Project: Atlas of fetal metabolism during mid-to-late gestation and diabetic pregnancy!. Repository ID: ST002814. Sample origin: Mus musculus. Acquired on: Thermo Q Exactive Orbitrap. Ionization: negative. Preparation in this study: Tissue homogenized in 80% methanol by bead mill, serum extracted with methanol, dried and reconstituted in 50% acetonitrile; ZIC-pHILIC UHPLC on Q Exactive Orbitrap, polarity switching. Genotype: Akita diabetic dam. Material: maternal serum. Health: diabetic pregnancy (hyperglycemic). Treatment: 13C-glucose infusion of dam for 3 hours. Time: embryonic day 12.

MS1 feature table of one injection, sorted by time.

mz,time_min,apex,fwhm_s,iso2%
138.0180,4.41,6.8e4,178,-
192.0659,4.41,6.4e4,26,-
223.0380,4.41,3.8e4,26,-
92.0375,4.41,3.7e4,22,-
187.0232,4.41,3.7e4,26,-
215.0911,4.41,3.5e4,45,-
182.9447,4.41,3.4e4,71,-
366.9614,4.41,3.3e4,13,-
269.9778,4.41,3.3e4,26,-
273.9841,4.41,3.2e4,19,-
174.9531,4.41,3.1e4,16,-
137.0259,4.41,3.0e4,250,-
310.1284,4.41,2.7e4,66,-
94.9911,4.41,2.6e4,85,-
211.0071,4.41,2.3e4,19,-
162.0213,4.46,9.4e4,26,-
219.0760,4.46,8.9e4,26,-
336.0709,4.46,8.2e4,54,-
230.1132,4.46,8.2e4,29,-
347.1095,4.46,8.2e4,26,-
184.0599,4.46,6.9e4,91,-
154.9456,4.46,6.9e4,22,-
192.0319,4.46,6.3e4,32,-
381.2013,4.46,5.6e4,64,-
130.0935,4.46,4.4e4,35,-
409.1119,4.46,4.0e4,26,-
208.9332,4.46,4.0e4,16,-
174.0757,4.46,3.9e4,119,-
214.0686,4.46,3.8e4,29,-
185.0552,4.46,3.5e4,39,-
338.0777,4.46,2.6e4,42,-
287.1486,4.46,2.6e4,29,-
232.9233,4.46,2.6e4,96,-
248.0563,4.46,2.5e4,26,-
244.1178,4.46,2.4e4,41,-
217.0510,4.46,2.3e4,16,-
267.0499,4.46,2.3e4,22,-
379.0547,4.46,2.1e4,25,-
89.0451,4.51,5.5e5,16,-
243.1225,4.51,5.0e5,32,-
172.9563,4.51,3.8e5,32,-
89.0262,4.51,2.6e5,39,-
304.0513,4.51,1.9e5,19,-
193.0702,4.51,1.9e5,29,-
207.0760,4.51,1.6e5,19,-
181.0160,4.51,1.3e5,22,-
270.1007,4.51,1.3e5,29,-
182.9368,4.51,1.2e5,54,-
197.0206,4.51,1.2e5,29,-
348.0895,4.51,1.1e5,32,-
74.0232,4.51,9.2e4,51,-
149.0438,4.51,8.8e4,22,-
170.0781,4.51,7.4e4,22,-
213.1117,4.51,7.4e4,35,-
301.9991,4.51,6.9e4,16,-
343.0617,4.51,6.6e4,22,-
78.9939,4.51,6.3e4,29,-
118.0493,4.51,6.1e4,26,-
142.0855,4.51,4.5e4,29,-
142.9944,4.51,4.3e4,28,-
283.1627,4.51,4.3e4,16,-
242.1020,4.51,4.2e4,148,-
376.1706,4.51,3.8e4,16,-
173.9559,4.51,3.6e4,19,-
166.0297,4.51,3.1e4,158,-
341.1735,4.51,2.9e4,13,-
254.0610,4.51,2.9e4,19,-
151.0054,4.51,2.9e4,25,-
166.1095,4.51,2.6e4,159,-
154.0605,4.51,2.6e4,28,-
177.0324,4.51,2.5e4,25,-
197.9563,4.51,1.9e4,34,-
275.9339,4.51,1.9e4,31,-
175.0167,4.51,1.8e4,25,-
240.1422,4.51,1.8e4,41,-
89.0330,4.57,3.2e5,35,-
160.0962,4.57,2.4e5,38,-
158.1170,4.57,2.1e5,38,-
130.0805,4.57,1.5e5,19,-
131.0826,4.57,7.3e4,41,-
226.0739,4.57,7.0e4,19,-
159.0283,4.57,6.8e4,32,-
130.0750,4.57,6.4e4,26,-
90.0294,4.57,4.3e4,22,-
220.1177,4.57,4.0e4,35,-
148.0058,4.57,3.9e4,34,-
166.0601,4.57,2.8e4,79,-
160.9477,4.57,2.4e4,47,-
253.0851,4.57,2.4e4,68,-
127.0384,4.57,2.4e4,28,-
194.0442,4.57,2.3e4,22,-
174.0585,4.57,1.7e4,41,-
202.1070,4.62,2.8e5,38,-
264.1077,4.62,2.1e5,35,-
130.1014,4.62,2.1e5,19,-
308.0721,4.62,9.7e4,32,-
144.9738,4.62,9.0e4,54,-
89.0339,4.62,8.3e4,13,-
130.1063,4.62,5.5e4,25,-
130.0648,4.62,5.0e4,38,-
286.0895,4.62,3.7e4,28,-
200.1026,4.62,3.1e4,31,-
138.9859,4.62,2.1e4,31,-
276.0898,4.62,1.9e4,19,-
155.0001,4.62,1.9e4,16,-
306.0565,4.67,8.6e4,19,-
306.1184,4.67,5.8e4,19,-
296.2581,4.67,1.9e4,50,-
104.0103,4.67,1.8e4,19,-
130.0706,4.73,1.7e5,19,-
130.0457,4.73,1.3e5,38,-
217.0815,4.73,1.0e5,38,-
259.0672,4.73,5.1e4,19,-
231.0973,4.73,3.6e4,34,-
181.0352,4.73,3.5e4,28,-
184.9339,4.73,3.3e4,57,-
293.1093,4.73,3.1e4,16,-
280.0771,4.73,3.1e4,19,-
218.0849,4.73,3.1e4,34,-
220.0916,4.73,2.8e4,31,-
219.0881,4.73,2.7e4,31,-
131.0912,4.73,2.3e4,25,-
339.0124,4.73,2.2e4,16,-
113.0591,4.73,1.8e4,50,-
100.9840,4.78,3.0e5,280,-
130.1027,4.78,1.8e5,31,-
130.0812,4.78,1.2e5,31,-
310.0953,4.78,1.0e5,41,24
150.0157,4.78,3.3e4,22,-
176.0551,4.78,2.9e4,35,-
313.1051,4.78,1.9e4,28,-
161.0916,4.78,1.9e4,13,-
256.1178,4.78,1.6e4,22,-
355.1859,4.78,1.5e4,16,-
173.0551,4.83,2.2e5,60,-
130.0694,4.83,1.9e5,38,-
201.1117,4.83,1.3e5,44,-
241.1069,4.83,1.2e5,35,-
300.1188,4.83,9.4e4,28,-
233.0200,4.83,7.9e4,22,-
341.1185,4.83,6.4e4,25,-
112.0216,4.83,5.6e4,28,-
101.9792,4.83,4.9e4,22,-
251.0307,4.83,4.9e4,22,-
373.0904,4.83,4.6e4,25,-
123.9870,4.83,4.1e4,28,-
283.1322,4.83,4.1e4,31,-
236.0511,4.83,4.0e4,25,-
328.0979,4.83,3.7e4,16,-
244.0306,4.83,3.0e4,25,-
158.0182,4.83,2.6e4,25,-
347.1384,4.83,2.5e4,19,-
304.1024,4.83,2.3e4,22,-
300.0923,4.83,2.2e4,28,-
212.0582,4.83,2.2e4,22,-
225.0754,4.83,2.1e4,19,-
184.9677,4.83,1.9e4,22,-
281.1332,4.83,1.7e4,22,-
170.0443,4.83,1.6e4,25,-
205.0813,4.83,1.5e4,13,-
145.1217,4.83,1.4e4,19,-
250.0669,4.88,3.4e5,25,14
273.0752,4.88,1.9e5,28,-
156.0115,4.88,1.6e5,31,-
179.0657,4.88,9.4e4,25,-
278.1233,4.88,9.0e4,37,-
157.0149,4.88,4.7e4,31,-
339.9256,4.88,4.6e4,19,-
148.0896,4.88,3.1e4,15,-
279.1267,4.88,3.0e4,31,-
232.0246,4.88,2.9e4,19,-
237.9491,4.88,2.5e4,28,-
185.1167,4.88,2.1e4,22,-
379.1105,4.88,2.1e4,22,-
114.9564,4.88,2.1e4,110,-
189.0865,4.88,2.0e4,22,-
129.9985,4.88,1.9e4,59,-
280.1298,4.88,1.6e4,25,-
130.1261,4.93,1.0e5,25,-
188.0348,4.93,9.1e4,22,-
190.0810,4.93,6.0e4,28,-
153.0289,4.93,5.8e4,28,-
148.0621,4.93,4.7e4,16,-
284.1433,4.93,3.9e4,34,-
444.1968,4.93,3.8e4,28,-
236.9519,4.93,3.7e4,31,-
134.0806,4.93,2.9e4,31,-
269.0404,4.93,2.8e4,16,-
131.0082,4.93,2.2e4,19,-
169.0604,4.93,1.6e4,22,-
235.9523,4.98,3.9e5,35,-
144.0285,4.98,2.1e5,25,-
288.0590,4.98,1.4e5,19,-
317.0992,4.98,1.2e5,34,-
126.0180,4.98,7.5e4,25,-
322.0074,4.98,7.1e4,25,-
266.0620,4.98,6.7e4,22,-
406.1964,4.98,6.3e4,19,-
374.1139,4.98,4.4e4,16,-
184.8926,4.98,4.4e4,155,-
209.0400,4.98,4.3e4,22,-
100.0388,4.98,4.0e4,34,-
313.9296,4.98,3.9e4,28,-
127.0496,4.98,3.5e4,34,-
94.9544,4.98,3.3e4,158,-
218.0446,4.98,3.2e4,34,-
242.0505,4.98,3.0e4,25,-
279.0932,4.98,2.9e4,12,-
231.0221,4.98,2.8e4,19,-
239.0913,4.98,1.8e4,19,-
272.0488,4.98,1.6e4,12,-
118.9025,4.98,1.4e4,19,-
225.0632,5.04,3.5e5,22,-
320.1600,5.04,3.5e5,22,-
414.1685,5.04,2.3e5,22,-
182.8964,5.04,1.4e5,22,-
284.0611,5.04,1.2e5,18,-
283.0770,5.04,8.1e4,16,-
145.0602,5.04,7.5e4,34,-
203.0659,5.04,7.0e4,28,-
524.2487,5.04,6.4e4,16,-
216.0976,5.04,6.0e4,22,-
285.0645,5.04,5.6e4,16,-
203.0045,5.04,5.3e4,22,-
287.0710,5.04,5.2e4,16,-
241.0372,5.04,5.2e4,22,-
286.0678,5.04,5.0e4,16,-
265.0558,5.04,4.9e4,22,-
290.0811,5.04,4.5e4,19,-
184.9877,5.04,3.9e4,66,-
377.0460,5.04,3.8e4,13,-
436.1502,5.04,2.5e4,16,-
148.0373,5.04,2.3e4,16,-
236.1726,5.04,1.4e4,43,-
189.0389,5.09,3.7e5,22,-
254.0142,5.09,2.4e5,16,-
429.1522,5.09,1.3e5,16,-
298.9550,5.09,1.2e5,19,-
407.1707,5.09,1.0e5,16,-
182.8984,5.09,9.7e4,31,-
182.9540,5.09,8.7e4,62,-
236.0036,5.09,6.2e4,37,-
116.0489,5.09,5.7e4,31,-
203.1133,5.09,5.6e4,31,-
203.0524,5.09,4.8e4,16,-
203.1597,5.09,4.3e4,25,-
140.9847,5.09,4.1e4,28,-
142.0645,5.09,3.1e4,22,-
253.0302,5.09,3.0e4,25,-
184.9526,5.09,2.7e4,43,-
137.0228,5.09,2.7e4,34,-
392.1246,5.09,2.6e4,13,-
372.9690,5.09,2.4e4,19,-
230.1022,5.09,2.1e4,31,-
231.1224,5.09,2.0e4,31,-
182.0113,5.09,1.7e4,13,-
284.0141,5.14,1.3e5,12,-
387.1156,5.14,1.2e5,15,-
316.1151,5.14,8.3e4,37,-
176.0007,5.14,5.0e4,25,-
204.0786,5.14,4.8e4,22,-
142.9904,5.14,4.3e4,22,-
182.9288,5.14,4.0e4,59,-
134.0265,5.14,3.8e4,25,-
305.0688,5.14,3.8e4,22,-
313.0697,5.14,3.7e4,12,-
636.1938,5.14,3.6e4,15,-
124.9526,5.14,3.5e4,25,-
478.1671,5.14,3.4e4,15,-
345.1054,5.14,3.0e4,12,-
458.9644,5.14,2.0e4,12,-
224.0754,5.19,3.6e5,34,-
425.1079,5.19,2.8e5,19,-
421.1097,5.19,2.0e5,19,-
80.9726,5.19,1.4e5,12,-
136.0387,5.19,1.2e5,34,-
422.1135,5.19,1.0e5,19,-
423.1164,5.19,9.5e4,19,-
199.0764,5.19,8.8e4,9,-
115.0020,5.19,8.6e4,37,-
427.1295,5.19,6.8e4,19,-
344.0735,5.19,6.0e4,12,-
203.0483,5.19,5.9e4,28,-
124.9743,5.19,5.5e4,25,-
403.1105,5.19,5.4e4,15,-
346.0894,5.19,5.1e4,15,-
442.1131,5.19,4.4e4,12,-
203.0892,5.19,4.1e4,25,-
346.0795,5.19,4.1e4,19,-
154.0493,5.19,4.0e4,34,-
182.9737,5.19,4.0e4,136,-
441.0812,5.19,3.8e4,31,-
124.9838,5.19,3.8e4,37,-
203.1563,5.19,3.7e4,28,-
125.9892,5.19,3.6e4,22,-
437.1672,5.19,3.5e4,40,-
355.0535,5.19,3.5e4,15,-
447.0895,5.19,3.4e4,15,-
184.9515,5.19,3.2e4,202,-
647.1335,5.19,2.8e4,18,-
222.0686,5.24,4.0e5,31,-
126.9034,5.24,3.7e5,25,-
223.0721,5.24,3.3e5,31,-
227.0855,5.24,3.2e5,28,-
225.0789,5.24,1.5e5,28,-
389.0838,5.24,1.4e5,22,-
424.1201,5.24,8.9e4,19,28
112.9593,5.24,6.4e4,290,-
516.1589,5.24,5.6e4,15,-
337.0792,5.24,4.9e4,34,-
224.0366,5.24,4.4e4,34,-
459.1728,5.24,3.3e4,19,-
182.9800,5.24,3.2e4,100,-
199.1126,5.29,2.9e5,16,-
347.0166,5.29,1.4e5,25,-
199.0553,5.29,1.4e5,24,-
259.1289,5.29,1.4e5,37,-
199.0147,5.29,1.1e5,18,-
199.0959,5.29,1.1e5,43,-
389.0477,5.29,8.9e4,34,-
157.0602,5.29,8.4e4,37,-
390.0783,5.29,7.9e4,34,-
102.0180,5.29,7.7e4,43,-
125.0045,5.29,5.2e4,31,-
336.0773,5.29,4.9e4,28,-
326.9487,5.29,4.7e4,12,-
716.2034,5.29,4.0e4,16,-
373.0524,5.29,3.0e4,27,-
200.0689,5.29,2.6e4,18,-
202.1184,5.29,2.3e4,21,-
443.0909,5.29,2.1e4,15,-
261.1483,5.29,2.0e4,43,-
199.0046,5.35,5.6e5,27,-
199.0457,5.35,3.9e5,31,-
198.9611,5.35,3.9e5,40,-
225.0327,5.35,1.7e5,37,-
199.0237,5.35,1.6e5,34,-
187.0595,5.35,1.5e5,37,-
182.9345,5.35,1.3e5,72,-
399.1626,5.35,1.2e5,28,-
199.0210,5.35,1.1e5,34,-
437.0365,5.35,1.0e5,34,-
137.0340,5.35,1.0e5,34,-
398.8667,5.35,1.0e5,24,-
78.9570,5.35,9.3e4,31,-
399.2885,5.35,8.9e4,21,-
547.0605,5.35,8.4e4,21,-
403.0117,5.35,8.2e4,19,-
425.0770,5.35,6.7e4,28,-
376.0656,5.35,5.4e4,28,-
298.9622,5.35,5.1e4,24,-
293.1131,5.35,4.3e4,34,-
277.0136,5.35,4.0e4,37,-
371.0902,5.35,4.0e4,31,-
536.1254,5.35,3.4e4,19,-
318.9305,5.35,3.3e4,21,-
222.0215,5.35,3.3e4,40,-
485.0436,5.35,2.7e4,18,-
155.1062,5.35,2.5e4,94,-
412.1190,5.35,2.0e4,15,-
127.0383,5.35,1.9e4,15,-
190.0705,5.35,1.8e4,18,-
503.0540,5.40,2.7e5,24,-
317.0168,5.40,2.7e5,24,-
477.0577,5.40,2.6e5,21,-
610.1676,5.40,2.4e5,24,-
406.0702,5.40,2.1e5,24,-
607.1109,5.40,1.8e5,21,-
629.0929,5.40,1.2e5,28,-
599.1251,5.40,1.2e5,18,-
182.9711,5.40,1.0e5,287,-
821.1513,5.40,1.0e5,21,-
843.1329,5.40,8.9e4,21,-
637.0804,5.40,7.8e4,24,-
203.0293,5.40,7.0e4,21,-
832.1949,5.40,6.8e4,24,-
459.0473,5.40,6.4e4,21,-
131.0240,5.40,6.2e4,12,-
99.7706,5.40,6.1e4,24,-
99.0067,5.40,6.0e4,21,-
190.0342,5.40,4.9e4,53,-
606.1146,5.40,4.9e4,21,-
810.2120,5.40,3.6e4,15,-
121.0490,5.40,3.3e4,28,-
167.0335,5.40,2.7e4,31,-
618.1535,5.40,2.5e4,18,-
323.0195,5.40,2.5e4,21,-
155.0446,5.40,2.5e4,50,-
387.1046,5.40,2.4e4,15,-
220.1455,5.40,2.2e4,119,-
865.1148,5.40,2.1e4,21,-
158.1252,5.40,2.1e4,123,-
85.0027,5.40,2.1e4,113,-
172.9967,5.40,2.1e4,34,-
203.0542,5.40,2.0e4,31,-
164.9535,5.40,1.9e4,113,-
199.0265,5.45,4.0e5,34,-
199.0078,5.45,3.8e5,25,-
199.0477,5.45,3.4e5,28,-
363.1047,5.45,1.8e5,28,-
